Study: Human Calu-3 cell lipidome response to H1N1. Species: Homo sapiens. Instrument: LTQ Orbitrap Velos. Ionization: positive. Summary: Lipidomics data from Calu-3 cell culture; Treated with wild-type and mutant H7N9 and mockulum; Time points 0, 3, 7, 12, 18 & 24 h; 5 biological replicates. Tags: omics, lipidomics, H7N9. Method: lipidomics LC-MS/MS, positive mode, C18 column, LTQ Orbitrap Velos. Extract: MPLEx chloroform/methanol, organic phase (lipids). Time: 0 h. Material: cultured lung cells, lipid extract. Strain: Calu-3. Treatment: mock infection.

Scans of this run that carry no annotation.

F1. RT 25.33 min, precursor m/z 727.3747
667.458 : 100, 669.382 : 71, 668.468 : 58, 709.662 : 17, 543.518 : 16, 544.533 : 6, 708.576 : 5, 628.663 : 5, 629.630 : 4, 691.418 : 4, 607.220 : 3, 585.764 : 3, 470.506 : 3, 710.526 : 3, 459.357 : 3, 683.297 : 3, 471.449 : 2

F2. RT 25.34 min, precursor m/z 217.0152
217.015 : 100, 177.006 : 10, 155.068 : 9, 173.078 : 7, 138.991 : 3, 114.090 : 3, 187.001 : 3, 111.043 : 3, 157.095 : 3, 175.982 : 1, 120.980 : 1, 115.049 : 1, 199.095 : 1, 158.945 : 1, 133.099 : 1, 161.094 : 1, 161.130 : 1, 158.995 : 1, 148.986 : 1, 147.114 : 1, 158.010 : 1

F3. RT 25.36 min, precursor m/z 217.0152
156.945 : 100, 199.149 : 35, 155.179 : 31, 173.083 : 29, 175.985 : 16, 157.851 : 13, 161.144 : 9, 144.984 : 6, 193.943 : 4, 185.099 : 3, 133.019 : 3, 111.042 : 3, 174.975 : 2, 142.975 : 2

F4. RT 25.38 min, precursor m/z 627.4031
627.399 : 100, 341.317 : 16, 609.488 : 13, 503.549 : 5, 583.409 : 4, 339.413 : 4, 565.285 : 4, 371.099 : 3, 501.370 : 3, 469.397 : 3, 411.273 : 3, 507.405 : 3, 297.267 : 2, 455.400 : 2, 351.286 : 2, 294.286 : 2, 387.227 : 2, 269.326 : 2, 311.295 : 2, 295.243 : 2, 529.542 : 2, 406.467 : 2, 571.400 : 2, 580.464 : 2, 287.280 : 2, 422.221 : 2, 582.259 : 2, 217.139 : 2, 427.293 : 1, 246.866 : 1, 624.304 : 1, 370.133 : 1, 441.218 : 1, 600.550 : 1, 610.230 : 1, 315.323 : 1

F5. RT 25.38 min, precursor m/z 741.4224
184.071 : 100, 741.424 : 78, 146.980 : 70, 681.471 : 52, 682.474 : 29, 535.502 : 29, 219.171 : 20, 550.271 : 18, 522.333 : 14, 549.266 : 12, 463.203 : 10, 164.917 : 10, 220.174 : 9, 557.482 : 8, 303.158 : 7, 642.501 : 7, 309.275 : 7, 224.977 : 7, 459.216 : 7, 557.422 : 6, 110.874 : 6, 558.428 : 6, 549.722 : 6, 536.502 : 6, 558.482 : 5, 711.348 : 5, 445.011 : 5, 227.145 : 5, 279.052 : 5, 516.443 : 4, 243.243 : 4

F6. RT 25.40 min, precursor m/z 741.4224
681.495 : 100, 682.598 : 27, 723.578 : 12, 722.748 : 10, 184.071 : 4, 522.540 : 4, 642.599 : 4, 459.475 : 4, 549.321 : 3, 683.280 : 3, 219.193 : 3, 463.184 : 3, 567.419 : 3, 457.197 : 3, 220.264 : 3, 303.150 : 3, 403.276 : 2, 612.718 : 2, 724.600 : 2, 639.653 : 2, 697.041 : 2, 651.386 : 2, 709.294 : 2

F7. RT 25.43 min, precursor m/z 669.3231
614.264 : 100, 370.181 : 69, 369.178 : 66, 558.202 : 50, 613.259 : 25, 313.116 : 23, 557.198 : 22, 181.023 : 21, 314.119 : 16, 283.105 : 10, 245.090 : 7, 284.109 : 5, 669.317 : 4, 246.093 : 3, 502.138 : 3, 182.027 : 3, 227.043 : 3, 189.028 : 3, 384.196 : 3, 339.168 : 2, 340.171 : 2

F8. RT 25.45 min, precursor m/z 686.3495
668.355 : 100, 626.450 : 67, 630.255 : 67, 677.373 : 56, 623.427 : 33, 496.576 : 26, 627.624 : 25, 507.017 : 25, 545.672 : 23, 642.413 : 21, 173.048 : 20, 625.298 : 17, 573.749 : 16, 614.371 : 13, 232.135 : 13, 552.278 : 12, 667.513 : 12, 669.264 : 11, 406.059 : 11, 475.982 : 11, 579.227 : 10, 643.521 : 10, 408.170 : 10, 680.642 : 10, 641.171 : 9, 650.357 : 8, 586.645 : 8, 253.260 : 7, 421.204 : 7, 671.626 : 6, 601.355 : 6, 177.107 : 5, 406.953 : 5

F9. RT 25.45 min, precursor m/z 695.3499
184.070 : 100, 506.346 : 50, 211.091 : 39, 438.210 : 23, 437.209 : 18, 505.342 : 17, 185.074 : 16, 557.433 : 15, 227.124 : 12, 212.095 : 9, 484.370 : 7, 228.126 : 7, 507.348 : 7, 171.099 : 6, 125.094 : 6, 439.212 : 5, 600.510 : 5, 97.100 : 5, 368.180 : 5, 594.445 : 5, 182.798 : 4, 227.253 : 4, 428.950 : 4, 499.318 : 4, 104.082 : 4

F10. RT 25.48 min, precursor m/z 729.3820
670.408 : 100, 671.461 : 64, 669.401 : 51, 711.373 : 30, 473.159 : 19, 710.664 : 12, 546.551 : 9, 685.956 : 8, 693.295 : 8, 712.298 : 7, 673.566 : 7, 686.986 : 6, 667.482 : 6, 684.653 : 6, 661.428 : 6, 719.952 : 6, 545.535 : 5, 491.423 : 5, 643.338 : 4, 638.143 : 4, 184.089 : 4, 683.538 : 4, 720.560 : 4, 528.128 : 4, 712.958 : 4, 441.267 : 4, 644.410 : 3, 682.276 : 3, 702.304 : 3, 591.677 : 3, 707.327 : 3, 616.571 : 3, 628.337 : 3, 695.495 : 3, 485.467 : 3, 417.216 : 3

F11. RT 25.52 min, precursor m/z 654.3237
398.320 : 100, 397.318 : 78, 227.144 : 55, 637.177 : 44, 632.203 : 27, 609.870 : 24, 645.846 : 20, 612.240 : 20, 466.414 : 19, 537.551 : 19, 583.678 : 17, 596.400 : 16, 484.737 : 16, 593.314 : 14, 525.443 : 13, 392.085 : 12, 594.814 : 11, 570.272 : 10, 171.184 : 10, 396.463 : 10, 638.309 : 10, 597.351 : 8, 259.973 : 8, 343.950 : 7, 565.985 : 7, 241.050 : 7, 246.259 : 7, 334.323 : 7, 125.004 : 6, 259.116 : 6, 213.122 : 5, 387.070 : 5, 221.117 : 5, 232.843 : 5

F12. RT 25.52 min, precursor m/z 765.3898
184.071 : 100, 97.075 : 75, 667.459 : 21, 185.074 : 10, 146.980 : 5, 191.141 : 5, 547.234 : 4, 281.856 : 4, 365.967 : 4, 165.870 : 3, 471.778 : 3, 259.251 : 3, 98.966 : 3

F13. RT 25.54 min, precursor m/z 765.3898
747.508 : 100, 705.566 : 98, 667.491 : 79, 706.442 : 70, 746.586 : 66, 707.478 : 64, 748.455 : 44, 669.278 : 43, 184.118 : 38, 677.684 : 34, 729.392 : 33, 580.594 : 27, 709.451 : 26, 579.896 : 25, 636.234 : 24, 582.599 : 22, 687.643 : 22, 721.563 : 22, 641.481 : 21, 509.373 : 20, 692.491 : 19, 635.421 : 18, 577.464 : 18, 723.365 : 18, 527.043 : 17, 708.491 : 17, 508.450 : 17, 612.527 : 17, 755.833 : 16, 643.675 : 16, 720.943 : 15, 704.602 : 14, 680.359 : 14, 586.895 : 14, 691.570 : 13, 678.437 : 13

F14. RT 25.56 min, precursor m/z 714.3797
669.369 : 100, 654.420 : 43, 698.082 : 24, 695.353 : 24, 653.314 : 19, 616.534 : 18, 615.264 : 17, 531.304 : 16, 684.453 : 15, 603.257 : 15, 583.541 : 14, 552.353 : 14, 655.529 : 13, 658.509 : 12, 643.438 : 12, 672.520 : 12, 191.204 : 11, 699.385 : 11, 705.515 : 11, 419.465 : 11, 678.547 : 10, 524.113 : 9, 634.512 : 9, 698.721 : 9, 656.326 : 8, 642.469 : 8, 456.432 : 7, 452.041 : 7, 338.140 : 7, 377.342 : 7, 600.129 : 6, 397.398 : 6, 457.198 : 6, 589.520 : 6, 348.727 : 6, 620.548 : 6

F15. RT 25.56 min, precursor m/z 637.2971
582.237 : 100, 184.070 : 90, 526.175 : 76, 337.019 : 42, 393.081 : 39, 394.084 : 37, 525.172 : 26, 185.074 : 24, 338.022 : 21, 470.114 : 15, 581.233 : 13, 186.075 : 11, 469.110 : 10, 147.115 : 8, 239.043 : 8, 148.118 : 4, 124.998 : 3, 295.106 : 3, 240.048 : 3

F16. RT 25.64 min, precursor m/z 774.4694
184.041 : 100, 757.601 : 53, 756.556 : 34, 715.602 : 32, 716.494 : 28, 654.325 : 20, 678.236 : 18, 518.373 : 18, 731.733 : 16, 185.055 : 15, 374.118 : 14, 676.560 : 12, 619.200 : 12, 418.429 : 12, 731.067 : 12, 689.370 : 11, 714.514 : 10, 541.354 : 9, 586.110 : 8, 591.772 : 8, 651.592 : 8, 436.201 : 7, 589.757 : 7, 584.191 : 7, 594.428 : 7, 632.137 : 6, 717.448 : 6, 730.150 : 6, 739.616 : 6, 588.295 : 6, 386.202 : 5, 193.141 : 5, 703.121 : 4, 502.287 : 4, 377.446 : 3, 759.526 : 3

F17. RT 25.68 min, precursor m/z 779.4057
761.457 : 100, 523.461 : 98, 659.466 : 85, 694.487 : 61, 621.549 : 53, 594.398 : 49, 692.481 : 45, 602.584 : 44, 678.458 : 38, 720.255 : 34, 735.366 : 33, 719.376 : 33, 763.073 : 33, 645.548 : 32, 429.198 : 30, 691.349 : 29, 613.355 : 28, 681.947 : 27, 395.210 : 25, 612.530 : 24, 479.051 : 24, 184.146 : 24, 576.547 : 23, 409.267 : 23, 660.649 : 22, 401.357 : 20, 301.273 : 19, 747.453 : 19, 193.066 : 19, 625.483 : 19, 655.787 : 19, 501.287 : 18, 690.640 : 18, 648.027 : 15, 722.118 : 14, 753.338 : 12

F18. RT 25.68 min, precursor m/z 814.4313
184.071 : 100, 207.995 : 31, 120.965 : 14, 100.111 : 7, 507.756 : 5, 330.957 : 5, 341.029 : 5, 484.849 : 5, 136.916 : 4, 496.034 : 4, 360.705 : 4, 300.878 : 4, 171.206 : 4, 567.285 : 4, 182.118 : 4, 114.057 : 4, 262.191 : 3

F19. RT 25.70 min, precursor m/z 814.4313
796.645 : 100, 754.431 : 49, 756.331 : 43, 629.606 : 34, 711.547 : 34, 755.103 : 33, 797.718 : 28, 727.453 : 27, 184.097 : 26, 208.014 : 25, 607.840 : 19, 778.584 : 16, 564.334 : 16, 576.501 : 15, 550.449 : 15, 702.521 : 14, 753.510 : 14, 606.707 : 14, 526.339 : 14, 770.517 : 14, 613.533 : 12, 545.260 : 12, 536.308 : 12, 689.096 : 11, 694.376 : 11, 451.048 : 11, 783.348 : 11, 720.035 : 10, 787.282 : 10, 631.387 : 9, 292.205 : 9, 546.338 : 9, 397.312 : 9, 779.189 : 8, 392.186 : 8, 533.493 : 7

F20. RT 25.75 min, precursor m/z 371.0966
355.036 : 100, 259.127 : 16, 328.990 : 14, 353.253 : 8, 241.106 : 5, 195.007 : 3, 128.992 : 3, 146.994 : 3

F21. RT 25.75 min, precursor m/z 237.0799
195.033 : 100, 116.967 : 80, 134.977 : 11, 237.080 : 7, 152.987 : 3

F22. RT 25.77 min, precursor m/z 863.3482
195.033 : 100, 116.966 : 32, 776.517 : 13, 207.995 : 11, 301.207 : 8, 184.070 : 6, 450.176 : 4, 164.969 : 4, 127.904 : 4, 761.246 : 4, 329.789 : 4, 353.873 : 4, 594.749 : 4, 561.028 : 4, 332.246 : 4, 234.077 : 4, 107.987 : 4, 838.686 : 3, 289.319 : 3, 393.969 : 3, 92.043 : 3

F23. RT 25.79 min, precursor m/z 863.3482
776.703 : 100, 195.019 : 66, 775.590 : 63, 778.670 : 60, 845.689 : 50, 804.464 : 36, 607.116 : 33, 803.612 : 33, 677.625 : 30, 564.582 : 27, 523.238 : 24, 857.340 : 23, 820.419 : 19, 821.682 : 19, 678.620 : 16, 734.700 : 16, 856.217 : 16, 777.846 : 15, 786.566 : 15, 757.890 : 15, 506.529 : 15, 818.869 : 15, 450.960 : 14, 855.211 : 14, 554.406 : 13, 641.809 : 13, 785.389 : 13, 358.198 : 12, 781.619 : 12, 844.955 : 12, 715.631 : 12, 705.176 : 12, 805.205 : 12, 520.505 : 11, 761.560 : 11, 208.034 : 11

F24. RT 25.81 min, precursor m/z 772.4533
184.103 : 100, 754.505 : 82, 714.643 : 65, 755.426 : 60, 534.125 : 30, 730.116 : 28, 713.383 : 27, 688.157 : 27, 573.247 : 25, 740.618 : 23, 514.962 : 22, 690.278 : 19, 631.815 : 19, 698.371 : 18, 478.529 : 18, 493.029 : 18, 270.094 : 17, 316.390 : 17, 587.622 : 17, 741.323 : 17, 610.285 : 16, 683.210 : 14, 454.362 : 14, 744.240 : 13, 489.272 : 13, 289.011 : 13, 553.275 : 12, 715.700 : 12, 590.136 : 12, 283.193 : 11, 530.972 : 11, 385.170 : 11, 528.292 : 11, 487.453 : 10, 410.272 : 9, 184.863 : 9

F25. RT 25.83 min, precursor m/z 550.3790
532.425 : 100, 183.999 : 18, 392.351 : 8, 533.304 : 7

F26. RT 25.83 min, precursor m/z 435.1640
228.999 : 100, 183.039 : 68, 98.983 : 52, 210.947 : 17, 379.102 : 14, 165.029 : 14, 435.163 : 14, 212.944 : 6, 208.950 : 5, 130.084 : 4, 322.912 : 3, 184.071 : 2, 361.091 : 2

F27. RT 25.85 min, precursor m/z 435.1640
228.957 : 100, 379.083 : 84, 322.917 : 66, 320.868 : 28, 324.895 : 20, 417.420 : 12, 210.944 : 10, 182.989 : 9, 375.250 : 4, 213.073 : 3, 418.442 : 3, 377.296 : 3, 399.370 : 2

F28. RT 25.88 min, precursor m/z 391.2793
279.106 : 100, 148.924 : 83, 113.038 : 33, 261.104 : 24, 166.968 : 17, 373.249 : 14, 251.008 : 13, 195.130 : 4, 374.142 : 3, 330.905 : 2

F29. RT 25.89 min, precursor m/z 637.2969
581.234 : 100, 525.172 : 41, 184.071 : 35, 393.081 : 17, 637.288 : 10, 337.019 : 7, 353.183 : 5, 469.111 : 5, 185.074 : 5

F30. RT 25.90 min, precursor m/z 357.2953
316.853 : 100, 247.238 : 62, 265.249 : 49, 121.099 : 40, 135.115 : 35, 267.964 : 34, 339.284 : 29, 109.100 : 27, 95.084 : 23, 326.849 : 23, 149.130 : 21, 115.037 : 20, 287.002 : 19, 97.100 : 17, 227.922 : 16, 163.146 : 11, 111.115 : 10, 123.115 : 10, 191.177 : 8, 107.084 : 8, 177.161 : 7, 97.063 : 7, 357.297 : 6, 151.146 : 6, 93.069 : 6, 139.110 : 6, 125.094 : 5, 285.006 : 5, 165.161 : 5, 317.855 : 5, 132.063 : 4, 296.291 : 4, 237.917 : 4, 137.131 : 4, 298.842 : 4, 268.991 : 3
